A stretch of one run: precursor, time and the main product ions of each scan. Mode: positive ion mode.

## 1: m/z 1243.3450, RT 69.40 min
575.3461, 419 | 616.5517, 665 | 780.5342, 680
815.4684, 470 | 873.8053, 733 | 878.7599, 999
976.4586, 573 | 991.6486, 409 | 1015.7428, 410
1045.0671, 517 | 1056.8361, 418 | 1112.4299, 583
1163.0817, 623 | 1184.9958, 593 | 1188.0321, 731
1199.2649, 604 | 1201.9729, 435 | 1227.1556, 531

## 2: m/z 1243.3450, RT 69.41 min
608.6232, 327 | 639.2814, 458 | 714.7086, 462
792.6449, 469 | 815.9064, 418 | 972.0563, 404
986.7830, 420 | 1054.8193, 354 | 1061.7961, 515
1096.9852, 422 | 1181.4928, 373 | 1183.0082, 350
1187.1976, 779 | 1212.2441, 398 | 1214.5558, 442
1225.0604, 792 | 1225.7670, 999 | 1226.5194, 517

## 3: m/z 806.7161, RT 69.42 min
184.2149, 604 | 370.2156, 291 | 550.5007, 359
561.6031, 274 | 568.1302, 246 | 600.5355, 367
611.4441, 421 | 623.4949, 348 | 702.6431, 492
726.1665, 369 | 747.5289, 642 | 748.8385, 270
761.4911, 320 | 763.6360, 497 | 778.7460, 335
779.7972, 378 | 788.7892, 999 | 801.1381, 246

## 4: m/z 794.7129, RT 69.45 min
179.1904, 66 | 331.3163, 72 | 495.4435, 61
549.6971, 105 | 569.0764, 59 | 611.8578, 73
616.5793, 127 | 648.7556, 525 | 670.7684, 442
705.4823, 108 | 734.3191, 57 | 735.6594, 999
750.9609, 65 | 751.6591, 60 | 758.0582, 117
764.6841, 68 | 777.0730, 146 | 778.0656, 170

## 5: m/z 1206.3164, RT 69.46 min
281.1271, 451 | 282.0695, 424 | 282.9762, 243
327.0178, 235 | 341.0790, 248 | 343.1425, 368
355.1130, 440 | 356.0909, 408 | 357.0931, 613
429.1139, 603 | 430.1764, 474 | 431.1705, 999
432.1605, 245 | 433.2274, 247 | 503.5020, 429
504.2886, 400 | 505.1460, 322 | 1189.3911, 228

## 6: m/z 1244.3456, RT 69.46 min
235.8467, 424 | 474.3639, 407 | 598.9365, 439
637.8754, 276 | 878.9276, 217 | 926.6304, 402
932.5244, 248 | 953.6420, 583 | 958.8635, 215
1158.2687, 573 | 1161.9884, 185 | 1185.9213, 379
1187.0325, 999 | 1190.3113, 216 | 1193.7079, 256
1204.2286, 276 | 1228.0748, 468 | 1228.7419, 423

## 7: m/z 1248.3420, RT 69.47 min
483.9254, 383 | 523.6837, 198 | 574.5231, 559
720.8354, 305 | 774.8511, 265 | 862.1351, 268
881.9462, 323 | 902.8627, 241 | 1064.5548, 523
1115.6256, 264 | 1132.0719, 202 | 1188.4148, 271
1189.0845, 252 | 1197.7317, 206 | 1204.0099, 222
1212.1183, 276 | 1230.0790, 999 | 1231.2875, 406

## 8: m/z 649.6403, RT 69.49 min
95.0843, 748 | 97.0999, 607 | 99.1157, 278
109.0997, 620 | 111.1151, 280 | 113.1308, 214
123.1151, 407 | 125.1310, 84 | 127.1464, 137
137.1305, 225 | 151.1457, 112 | 155.1784, 68
169.1923, 81 | 221.2222, 90 | 239.2332, 562
257.2436, 169 | 297.2743, 410 | 649.6328, 999

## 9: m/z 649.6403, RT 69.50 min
127.1287, 68 | 155.0610, 157 | 183.1672, 72
197.2078, 185 | 211.1932, 146 | 225.2458, 159
239.2561, 329 | 253.2752, 211 | 281.3365, 123
297.3227, 211 | 337.3687, 417 | 375.3532, 643
392.8653, 62 | 393.4832, 571 | 590.5701, 68
631.6246, 79 | 632.6091, 102 | 649.6360, 999

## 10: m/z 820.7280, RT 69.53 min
95.0843, 243 | 97.0998, 110 | 109.0997, 168
111.1153, 84 | 121.0993, 117 | 123.1153, 92
135.1148, 137 | 137.1303, 66 | 146.9796, 72
184.0704, 425 | 211.2023, 76 | 237.2181, 141
265.2486, 164 | 521.4479, 999 | 547.4641, 190
549.4789, 766 | 575.4943, 536 | 603.5231, 211

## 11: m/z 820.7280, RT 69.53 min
521.5052, 393 | 529.5168, 178 | 565.4658, 209
568.3359, 199 | 613.5377, 160 | 664.0737, 514
671.6985, 171 | 674.8403, 960 | 680.7581, 250
695.6716, 315 | 696.8374, 999 | 723.3125, 243
733.6177, 193 | 760.4020, 213 | 761.5426, 933
762.8241, 593 | 784.3956, 275 | 802.9244, 341

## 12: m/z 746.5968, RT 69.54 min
183.9966, 999 | 185.0515, 179 | 463.0009, 36
483.5551, 32 | 548.3566, 36 | 565.5315, 26
606.7379, 49 | 648.0585, 27 | 685.7534, 29
689.3164, 49 | 691.5901, 32 | 696.0509, 29
704.6528, 48 | 727.7916, 32 | 728.9789, 51
729.8156, 72 | 730.7139, 29 | 732.7134, 39

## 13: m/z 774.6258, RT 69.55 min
184.1102, 999 | 361.8160, 167 | 421.2055, 195
461.9005, 181 | 517.4848, 299 | 518.5637, 266
523.3728, 309 | 545.4759, 243 | 546.5042, 701
574.6694, 273 | 648.7952, 254 | 714.8090, 291
716.9182, 206 | 730.9073, 321 | 745.1864, 363
747.0094, 173 | 756.8524, 595 | 758.6649, 372

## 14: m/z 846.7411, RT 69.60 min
95.0843, 106 | 97.0999, 50 | 109.0997, 84
121.0995, 78 | 123.1152, 49 | 135.1149, 77
137.1305, 36 | 184.0705, 999 | 185.0742, 58
219.2068, 39 | 237.2177, 97 | 265.2490, 88
547.4636, 429 | 549.4773, 39 | 573.4762, 36
575.4949, 516 | 577.5104, 50 | 603.5244, 46

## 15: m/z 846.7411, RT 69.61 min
424.0422, 245 | 464.7778, 309 | 490.4341, 276
539.0961, 231 | 547.5061, 642 | 592.4542, 238
593.2461, 902 | 594.3102, 999 | 595.3149, 973
637.3952, 378 | 651.2922, 235 | 656.7783, 230
663.4644, 287 | 759.0533, 253 | 786.2941, 410
787.7609, 803 | 812.9698, 233 | 828.6907, 509

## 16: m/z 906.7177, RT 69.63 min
183.9830, 999 | 283.3224, 369 | 429.1753, 34
516.4534, 51 | 520.6493, 34 | 591.4977, 36
622.9833, 37 | 624.7875, 79 | 648.7620, 65
723.8138, 131 | 824.8868, 36 | 846.8867, 375
847.7339, 971 | 848.9648, 83 | 850.7438, 38
871.0105, 47 | 888.6249, 206 | 889.7771, 129

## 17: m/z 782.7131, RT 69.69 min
95.0842, 101 | 97.0998, 36 | 109.0998, 42
111.1162, 25 | 123.1145, 46 | 146.9797, 999
184.0706, 861 | 441.2296, 39 | 467.2445, 43
509.4493, 194 | 523.4646, 201 | 537.4788, 176
551.4951, 36 | 577.5091, 417 | 599.4916, 635
656.6065, 28 | 723.4805, 132 | 764.7757, 59

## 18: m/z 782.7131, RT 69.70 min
177.9284, 32 | 184.0590, 43 | 498.8227, 26
502.4798, 33 | 528.5963, 28 | 537.1319, 41
599.6230, 324 | 602.7189, 23 | 612.5676, 36
654.2478, 44 | 723.5782, 999 | 739.6322, 32
744.4650, 24 | 750.5259, 46 | 760.4113, 58
764.6411, 232 | 765.4398, 46 | 771.3472, 24

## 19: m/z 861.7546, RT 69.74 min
414.9322, 202 | 478.7262, 154 | 520.4385, 145
546.4756, 218 | 549.7750, 188 | 578.4546, 261
590.1779, 178 | 608.2379, 306 | 661.5684, 182
673.5809, 195 | 679.3665, 308 | 737.8074, 999
764.6754, 220 | 774.6228, 385 | 801.5028, 158
804.4198, 235 | 818.7704, 186 | 843.7975, 297

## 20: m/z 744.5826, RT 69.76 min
184.0518, 510 | 184.8181, 152 | 221.0804, 142
473.2716, 137 | 474.3301, 139 | 489.8105, 262
559.5549, 124 | 643.7997, 154 | 683.6581, 333
684.8010, 378 | 686.3693, 106 | 702.7084, 116
713.7161, 149 | 714.8376, 303 | 725.7527, 140
726.7566, 703 | 727.6390, 399 | 744.5756, 999

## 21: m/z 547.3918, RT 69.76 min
93.0688, 50 | 95.0843, 331 | 97.1000, 137
107.0841, 61 | 109.0998, 233 | 111.1154, 91
121.0996, 210 | 123.1152, 148 | 133.0843, 49
135.1150, 171 | 137.1305, 101 | 149.1302, 82
193.0099, 164 | 219.2076, 49 | 237.2178, 63
263.2336, 41 | 305.1340, 999 | 311.0564, 45

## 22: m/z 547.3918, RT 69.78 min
209.2238, 111 | 237.2583, 181 | 265.2534, 87
295.1808, 215 | 305.1702, 684 | 311.3190, 300
323.2066, 205 | 339.3900, 177 | 435.3566, 530
479.1357, 100 | 484.3697, 85 | 487.1644, 295
489.2035, 176 | 511.5576, 139 | 519.5564, 100
528.8201, 138 | 529.5151, 754 | 530.5048, 999

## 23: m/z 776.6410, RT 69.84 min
184.0392, 643 | 314.3022, 254 | 377.4370, 570
392.1650, 226 | 487.1054, 622 | 492.6776, 234
527.3150, 336 | 552.2139, 325 | 578.8451, 139
580.3943, 438 | 599.6414, 510 | 652.6880, 738
708.6859, 194 | 714.3845, 409 | 719.0703, 285
733.5535, 459 | 758.0757, 165 | 759.2369, 999

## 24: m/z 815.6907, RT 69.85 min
184.0555, 322 | 376.4386, 338 | 509.6810, 235
551.3575, 319 | 558.6198, 379 | 561.5577, 292
586.6770, 539 | 588.2562, 430 | 601.3500, 264
691.5659, 287 | 731.2780, 329 | 754.5110, 319
755.6080, 234 | 757.4552, 753 | 783.9247, 239
789.6664, 290 | 797.1381, 999 | 797.8656, 575

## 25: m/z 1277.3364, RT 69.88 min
281.0396, 524 | 325.0278, 161 | 327.0041, 198
341.0274, 661 | 342.0212, 177 | 342.9970, 140
355.1209, 999 | 356.1261, 253 | 357.1362, 383
429.1150, 584 | 430.0193, 442 | 431.1334, 221
502.8731, 233 | 504.0779, 299 | 505.2971, 134
1023.3575, 200 | 1244.3248, 178 | 1261.3511, 143

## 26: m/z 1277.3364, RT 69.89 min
282.1824, 150 | 341.0392, 283 | 355.1091, 999
429.2388, 408 | 430.2647, 148 | 503.4207, 278
621.7242, 218 | 651.2296, 176 | 698.5408, 144
907.8550, 233 | 1073.0793, 209 | 1103.8906, 205
1220.4154, 249 | 1223.9786, 248 | 1225.3341, 183
1235.9067, 214 | 1237.3065, 250 | 1259.4093, 431

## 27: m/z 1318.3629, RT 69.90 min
285.9677, 287 | 306.0968, 260 | 330.9309, 395
361.9175, 260 | 605.7273, 266 | 674.5055, 272
677.5167, 338 | 852.7618, 508 | 879.8699, 305
1100.4478, 258 | 1124.3766, 255 | 1228.8746, 463
1231.1730, 339 | 1235.4172, 291 | 1273.3817, 293
1283.2899, 582 | 1300.8956, 999 | 1302.2653, 997

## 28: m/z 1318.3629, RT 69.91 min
329.0161, 290 | 359.1697, 333 | 601.6000, 326
673.7422, 381 | 735.7568, 338 | 736.5389, 240
797.4589, 254 | 819.9668, 290 | 981.0704, 293
1071.6169, 287 | 1091.5072, 269 | 1145.0757, 353
1197.9039, 236 | 1214.9276, 322 | 1273.7971, 307
1283.0559, 307 | 1299.8203, 356 | 1300.9286, 999

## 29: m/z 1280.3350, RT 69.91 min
281.1071, 287 | 282.1081, 315 | 341.1023, 491
342.9850, 250 | 355.0903, 999 | 356.1068, 514
357.1614, 352 | 358.0354, 227 | 429.1266, 209
430.2444, 367 | 431.1339, 802 | 432.0513, 288
503.3387, 324 | 504.1299, 193 | 1218.3716, 260
1246.4409, 294 | 1247.6562, 199 | 1262.5579, 389

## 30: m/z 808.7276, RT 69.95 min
250.1718, 31 | 279.2362, 49 | 296.3331, 31
373.1354, 32 | 440.4089, 36 | 504.5618, 31
545.1737, 41 | 579.5671, 38 | 625.5621, 70
662.6698, 33 | 697.2922, 48 | 745.9402, 35
749.5415, 600 | 750.4246, 101 | 765.7219, 77
790.6759, 111 | 791.6892, 143 | 808.7308, 999

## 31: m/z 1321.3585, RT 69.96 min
390.0860, 73 | 441.3022, 61 | 634.5222, 64
674.6530, 115 | 683.6116, 98 | 693.7520, 184
702.2789, 155 | 732.5271, 113 | 791.6350, 158
1062.2336, 103 | 1159.9598, 72 | 1215.5660, 105
1220.7009, 148 | 1262.2506, 146 | 1303.4261, 488
1304.2513, 186 | 1319.2201, 120 | 1321.3622, 999

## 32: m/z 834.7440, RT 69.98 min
95.0843, 243 | 97.0999, 122 | 109.0997, 178
121.0995, 147 | 123.1152, 126 | 135.1149, 140
184.0705, 999 | 185.0740, 321 | 186.0748, 252
251.2330, 107 | 265.2488, 135 | 535.4643, 799
549.4794, 548 | 561.4784, 266 | 563.4942, 569
575.4949, 235 | 577.5103, 89 | 589.5093, 367

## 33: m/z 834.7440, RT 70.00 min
523.6949, 129 | 538.2888, 133 | 555.6494, 169
582.1924, 273 | 583.2236, 349 | 711.6056, 287
731.4644, 176 | 733.4711, 219 | 745.8845, 162
747.9740, 303 | 750.4434, 178 | 776.8123, 352
778.1859, 169 | 801.7686, 148 | 806.8529, 162
816.7808, 999 | 817.6479, 159 | 822.0343, 137

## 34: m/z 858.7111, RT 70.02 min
183.9981, 999 | 185.0483, 226 | 186.0159, 66
593.5206, 34 | 602.6085, 23 | 717.8210, 33
798.7959, 39 | 799.8041, 26 | 840.8569, 61
841.7388, 22

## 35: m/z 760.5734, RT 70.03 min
183.9602, 999 | 619.6531, 42 | 741.7651, 21
742.8025, 49

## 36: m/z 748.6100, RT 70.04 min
183.9987, 999 | 185.1045, 349 | 353.2125, 62
424.3625, 64 | 501.5193, 52 | 511.5226, 51
525.5021, 59 | 601.8855, 53 | 688.8978, 72
691.6777, 76 | 692.5571, 108 | 705.6600, 174
706.3757, 65 | 711.9863, 85 | 729.7969, 139
730.9906, 247 | 731.6569, 280 | 732.7505, 164

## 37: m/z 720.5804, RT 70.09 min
184.0515, 999 | 210.1411, 159 | 266.0296, 154
296.1801, 256 | 305.2597, 178 | 436.5194, 518
463.4039, 167 | 465.4482, 394 | 499.3943, 205
562.6079, 244 | 594.4277, 229 | 637.5668, 164
645.5255, 176 | 662.8630, 167 | 697.9709, 247
701.6963, 256 | 703.0361, 261 | 703.8387, 639

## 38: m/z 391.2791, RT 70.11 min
148.9570, 999 | 166.9175, 153 | 189.0930, 40
225.1281, 36 | 233.0247, 32 | 261.0892, 236
279.1255, 894 | 291.2224, 40 | 307.2651, 30
331.2757, 140 | 334.7133, 47 | 345.2375, 57
347.2787, 29 | 355.3096, 46 | 356.1554, 31
356.9737, 60 | 373.2711, 344 | 374.1638, 94

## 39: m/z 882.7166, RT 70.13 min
183.9758, 999 | 184.9817, 48 | 504.4091, 68
595.5357, 32 | 599.5945, 125 | 600.6093, 85
626.4214, 50 | 699.1716, 33 | 769.8184, 32
797.7471, 39 | 822.6473, 103 | 823.6628, 246
824.9050, 67 | 839.6478, 38 | 847.8612, 29
852.3149, 32 | 863.8468, 80 | 864.8949, 171

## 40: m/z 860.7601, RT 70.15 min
95.0843, 104 | 97.0999, 41 | 109.0997, 75
121.0994, 82 | 123.1151, 47 | 135.1148, 77
149.1302, 46 | 184.0704, 999 | 185.0741, 153
186.0748, 125 | 265.2486, 63 | 561.4784, 290
563.4938, 140 | 575.4946, 229 | 587.4951, 72
589.5096, 203 | 601.5098, 51 | 603.5243, 57

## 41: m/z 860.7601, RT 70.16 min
184.0625, 205 | 185.0698, 285 | 561.5936, 640
563.6099, 999 | 573.7418, 250 | 575.5568, 405
577.0719, 285 | 577.9537, 399 | 587.7070, 417
589.6743, 432 | 603.6859, 268 | 604.4244, 304
800.9397, 319 | 814.9402, 198 | 818.8147, 403
824.7201, 212 | 825.8025, 651 | 842.8967, 926

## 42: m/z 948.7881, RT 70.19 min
293.1981, 24 | 311.2505, 43 | 339.2919, 36
603.5878, 999 | 649.6095, 204 | 889.6813, 27
930.3237, 35 | 931.8164, 299

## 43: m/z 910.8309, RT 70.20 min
91.0528, 23 | 157.1808, 23 | 184.0705, 999
185.0745, 76 | 186.0747, 22 | 453.7386, 21
619.2452, 26 | 842.4352, 21 | 848.3892, 24

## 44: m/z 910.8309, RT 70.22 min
563.6300, 275 | 577.6253, 330 | 589.6087, 131
611.7462, 250 | 637.7087, 393 | 651.5237, 189
825.7426, 157 | 831.7593, 109 | 833.7458, 156
847.5332, 133 | 850.5144, 204 | 851.7004, 620
852.8058, 216 | 854.8285, 126 | 863.7552, 265
875.7936, 999 | 892.8881, 368 | 893.9414, 689

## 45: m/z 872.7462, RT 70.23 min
184.0062, 999 | 492.4534, 54 | 549.5652, 60
551.6150, 122 | 573.5939, 85 | 575.5219, 154
577.5641, 59 | 599.5668, 116 | 601.5704, 66
603.7377, 90 | 608.7400, 39 | 627.6329, 39
812.7262, 50 | 813.6598, 95 | 837.8744, 45
854.1354, 54 | 854.9652, 71 | 855.8627, 422

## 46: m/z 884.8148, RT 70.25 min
183.9915, 884 | 185.1490, 162 | 504.3785, 89
555.2921, 102 | 600.5491, 108 | 630.4664, 86
743.9546, 189 | 782.5278, 117 | 799.8326, 138
821.8101, 85 | 824.6321, 437 | 825.9283, 230
826.9720, 113 | 827.5894, 93 | 838.8881, 177
866.7365, 999 | 867.7565, 453 | 868.5459, 87

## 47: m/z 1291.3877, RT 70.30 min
280.9658, 343 | 390.1423, 280 | 444.0782, 362
647.6625, 519 | 688.8333, 285 | 856.8148, 356
879.6396, 280 | 912.9487, 286 | 1098.2206, 383
1232.0541, 372 | 1235.2473, 411 | 1246.8022, 467
1248.7371, 482 | 1257.4354, 312 | 1262.3782, 334
1271.0300, 405 | 1274.2760, 999 | 1275.1224, 379

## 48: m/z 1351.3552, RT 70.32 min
281.0764, 210 | 341.0472, 293 | 342.1119, 136
355.1615, 787 | 356.1182, 380 | 357.2204, 247
369.2165, 91 | 415.2150, 111 | 429.1327, 999
430.1174, 298 | 431.2687, 288 | 503.1060, 282
504.1581, 213 | 505.2504, 236 | 579.1826, 124
651.1474, 89 | 1096.3546, 132 | 1318.0518, 112

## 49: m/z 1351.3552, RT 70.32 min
281.2199, 568 | 325.0317, 270 | 327.1585, 403
341.0269, 593 | 342.1222, 317 | 355.2138, 808
356.2143, 554 | 429.1860, 891 | 430.1164, 999
492.8532, 280 | 503.8656, 314 | 576.4102, 371
1011.8582, 368 | 1281.7461, 377 | 1292.3790, 364
1315.6521, 446 | 1318.4626, 251 | 1335.2462, 366

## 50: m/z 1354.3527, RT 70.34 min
281.1066, 154 | 341.1512, 322 | 342.9897, 242
355.0690, 733 | 356.0403, 531 | 357.0195, 756
358.1891, 246 | 359.1684, 160 | 429.1483, 860
430.1586, 380 | 431.0771, 999 | 432.1531, 235
433.0773, 152 | 503.1453, 224 | 504.1651, 222
505.2589, 449 | 1099.2863, 169 | 1320.5248, 264

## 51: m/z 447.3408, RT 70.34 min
149.0583, 24 | 268.1315, 26 | 288.2687, 80
289.1913, 999 | 307.2436, 403 | 387.1998, 25
389.2090, 48 | 390.7113, 28 | 405.3979, 34
429.2824, 197 | 430.2751, 38

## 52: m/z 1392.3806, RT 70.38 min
472.3234, 555 | 697.7123, 256 | 782.5195, 381
789.9673, 717 | 837.0162, 351 | 967.1917, 272
1024.7911, 423 | 1035.4502, 280 | 1044.6573, 250
1093.1569, 321 | 1119.0791, 404 | 1135.4176, 377
1190.9215, 328 | 1299.7421, 305 | 1343.0922, 505
1352.5073, 999 | 1357.0193, 961 | 1375.1021, 391

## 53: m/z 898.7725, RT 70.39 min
183.9848, 161 | 269.2488, 24 | 287.3037, 55
313.3306, 38 | 490.4384, 27 | 492.3230, 26
551.5426, 99 | 577.5399, 999 | 597.5775, 28
599.5909, 276 | 601.6462, 112 | 603.5945, 34
625.5997, 250 | 627.6500, 40 | 634.5695, 28
839.6316, 27 | 863.8738, 37 | 881.7522, 919

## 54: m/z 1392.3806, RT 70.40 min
311.7741, 419 | 697.2244, 392 | 824.8849, 999
885.5697, 438 | 993.4460, 542 | 1048.0969, 700
1096.1041, 458 | 1203.2217, 919 | 1227.1993, 676
1326.9357, 676 | 1329.5551, 605 | 1330.5968, 644
1342.4763, 594 | 1346.6793, 611 | 1355.8452, 513
1356.6466, 456 | 1373.8225, 815 | 1375.9523, 426

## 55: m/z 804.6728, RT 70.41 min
184.0528, 999 | 372.7661, 144 | 548.3650, 111
551.1886, 318 | 552.3434, 70 | 568.7739, 105
576.2076, 124 | 608.3982, 182 | 611.1199, 126
619.6703, 81 | 680.4414, 85 | 682.0486, 81
687.9263, 81 | 692.7020, 117 | 703.2103, 68
706.5070, 82 | 713.7566, 66 | 745.1595, 156

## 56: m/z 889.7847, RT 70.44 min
106.8746, 63 | 121.0339, 70 | 161.0957, 52
184.0704, 999 | 185.0734, 176 | 221.2221, 54
266.9950, 64 | 343.0830, 58 | 756.8192, 60
839.9669, 56 | 871.9579, 58

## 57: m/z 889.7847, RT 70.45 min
266.9858, 349 | 291.2852, 352 | 494.2334, 334
520.5074, 528 | 546.2897, 348 | 549.5158, 372
557.6789, 353 | 661.7814, 356 | 707.9390, 378
748.5841, 321 | 761.0271, 379 | 829.7333, 341
830.5547, 999 | 832.1167, 385 | 846.9011, 571
852.8864, 283 | 871.0475, 494 | 871.8167, 873

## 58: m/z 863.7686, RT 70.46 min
507.1507, 275 | 577.6120, 338 | 581.6445, 388
589.9435, 302 | 593.7125, 259 | 609.0544, 410
647.8109, 577 | 654.4485, 340 | 722.4825, 447
740.0342, 341 | 776.7164, 332 | 804.6521, 995
805.8458, 999 | 808.8086, 698 | 827.9875, 623
831.6298, 280 | 840.7434, 270 | 847.0848, 418

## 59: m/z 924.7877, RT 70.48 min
93.0686, 212 | 95.0843, 373 | 105.0685, 240
109.0998, 237 | 119.0839, 242 | 121.0995, 322
131.0837, 217 | 133.0993, 213 | 135.1150, 231
184.0705, 999 | 203.1763, 329 | 265.2484, 231
339.2846, 380 | 340.2877, 220 | 578.5141, 315
603.5258, 323 | 604.5295, 610 | 626.5130, 398

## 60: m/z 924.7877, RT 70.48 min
269.2341, 30 | 287.3002, 50 | 288.2328, 27
339.3227, 41 | 577.6186, 123 | 578.6555, 212
603.5433, 342 | 604.5636, 694 | 624.6156, 28
625.6311, 155 | 626.6135, 399 | 651.5796, 48
652.6154, 132 | 866.7252, 31 | 890.8469, 49
908.1553, 171 | 908.8315, 999 | 909.7915, 30

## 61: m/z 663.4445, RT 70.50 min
439.1964, 126 | 495.2587, 999 | 551.3198, 701
607.3815, 190

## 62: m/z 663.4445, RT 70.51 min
551.3448, 126 | 607.4122, 999 | 608.3607, 27

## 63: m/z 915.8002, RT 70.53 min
392.4115, 173 | 420.4545, 174 | 555.1622, 373
631.8983, 143 | 633.6199, 489 | 635.3595, 164
658.8638, 283 | 659.6964, 457 | 673.7283, 286
824.6459, 213 | 830.6649, 196 | 855.6855, 552
856.7325, 663 | 869.7108, 289 | 877.3757, 151
897.3209, 999 | 898.1943, 543 | 898.9801, 543

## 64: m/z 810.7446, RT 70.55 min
385.2787, 136 | 494.7162, 239 | 500.2935, 355
505.9598, 188 | 630.7266, 218 | 647.9031, 137
648.8525, 183 | 654.6490, 118 | 660.1689, 299
686.7933, 144 | 751.5552, 999 | 752.6732, 142
769.1227, 163 | 776.1407, 183 | 785.9250, 141
793.0575, 620 | 793.8972, 139 | 808.6613, 217

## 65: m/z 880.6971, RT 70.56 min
184.0298, 84 | 571.5914, 30 | 575.6581, 101
576.6174, 54 | 597.5597, 999 | 598.5298, 546
599.6108, 379 | 600.5719, 152 | 601.6072, 38
603.6528, 29 | 623.5758, 431 | 624.5733, 195
625.5737, 439 | 626.5951, 192 | 820.7334, 68
821.7372, 126

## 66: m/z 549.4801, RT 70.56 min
95.0843, 149 | 97.0999, 78 | 107.0840, 22
109.0997, 109 | 111.1153, 52 | 121.0995, 77
123.1151, 85 | 135.1149, 84 | 137.1305, 44
149.1303, 40 | 151.1461, 20 | 211.2023, 43
219.2074, 53 | 237.2179, 83 | 239.2332, 59
265.2485, 45 | 313.2688, 25 | 549.4794, 999

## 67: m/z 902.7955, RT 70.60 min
95.0843, 280 | 96.0875, 64 | 97.1000, 109
109.0998, 189 | 121.0995, 143 | 123.1152, 95
135.1148, 147 | 149.1302, 95 | 184.0705, 460
263.2334, 92 | 264.2366, 64 | 265.2492, 165
266.2522, 115 | 601.5093, 193 | 602.5139, 719
603.5187, 999 | 604.5295, 362 | 605.5318, 420

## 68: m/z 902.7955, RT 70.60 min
577.6096, 34 | 578.6716, 24 | 601.5864, 248
602.5665, 618 | 603.5940, 999 | 604.6284, 238
605.5887, 309 | 619.7808, 21 | 621.5508, 46
629.7513, 23 | 631.7267, 42 | 843.6631, 562
844.6139, 25 | 867.9430, 82 | 884.8260, 49
885.8566, 856

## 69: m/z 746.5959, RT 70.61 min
183.9983, 999 | 185.0286, 83 | 489.4568, 22
523.3348, 33 | 548.4978, 32 | 601.8450, 21
687.6985, 41 | 704.6010, 28 | 709.8676, 25
728.5854, 51 | 729.7380, 50 | 730.6272, 90
733.6954, 31 | 738.3954, 44

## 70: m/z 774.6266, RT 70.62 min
158.1855, 131 | 178.9409, 126 | 184.0075, 999
384.3172, 173 | 467.3102, 193 | 532.7134, 162
599.7332, 237 | 708.3715, 134 | 713.7338, 155
717.0497, 286 | 719.3602, 149 | 724.7771, 179
729.8622, 255 | 742.2015, 277 | 743.7385, 272
756.9633, 233 | 758.8278, 213 | 771.8774, 177

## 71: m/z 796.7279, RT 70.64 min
274.1956, 48 | 379.1276, 55 | 459.3484, 96
513.0751, 82 | 613.7341, 143 | 672.7062, 81
676.1538, 33 | 694.6250, 69 | 698.7644, 70
726.9875, 38 | 736.8676, 49 | 737.6865, 999
738.4463, 56 | 773.3667, 38 | 778.6622, 40
781.5455, 58 | 787.2225, 97 | 791.6298, 41

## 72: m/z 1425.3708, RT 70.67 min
324.9908, 186 | 327.9471, 182 | 341.0386, 790
355.1755, 999 | 356.1455, 471 | 357.0920, 181
417.3100, 194 | 429.0502, 752 | 430.1161, 713
431.0393, 491 | 503.1837, 328 | 504.1475, 421
577.5573, 250 | 1207.6506, 171 | 1374.2634, 173
1392.1753, 340 | 1393.4375, 257 | 1404.6809, 203

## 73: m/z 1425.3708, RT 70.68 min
327.2446, 218 | 341.1130, 539 | 342.0207, 467
355.1874, 788 | 429.0743, 999 | 430.1949, 799
443.2508, 215 | 503.0849, 400 | 504.2730, 338
512.9875, 218 | 822.6566, 227 | 877.6276, 332
879.6294, 524 | 969.4725, 166 | 1039.7518, 260
1282.4445, 172 | 1362.2461, 176 | 1407.4575, 324

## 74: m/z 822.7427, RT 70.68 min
95.0843, 63 | 97.0999, 29 | 109.0995, 36
121.0993, 24 | 123.1150, 30 | 135.1148, 24
146.9795, 56 | 184.0705, 999 | 239.2330, 36
313.2695, 55 | 523.4642, 83 | 549.4794, 298
551.4941, 158 | 577.5090, 72 | 763.5509, 55

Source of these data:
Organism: Homo sapiens
MS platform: LTQ Orbitrap Velos
Study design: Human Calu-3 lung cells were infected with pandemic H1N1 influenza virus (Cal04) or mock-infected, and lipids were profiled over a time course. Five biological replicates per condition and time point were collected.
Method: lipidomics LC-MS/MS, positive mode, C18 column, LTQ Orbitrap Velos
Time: 0 h
Material: cultured lung cells, lipid extract
Strain: Calu-3
Extract: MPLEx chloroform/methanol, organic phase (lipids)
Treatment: mock infection
Title: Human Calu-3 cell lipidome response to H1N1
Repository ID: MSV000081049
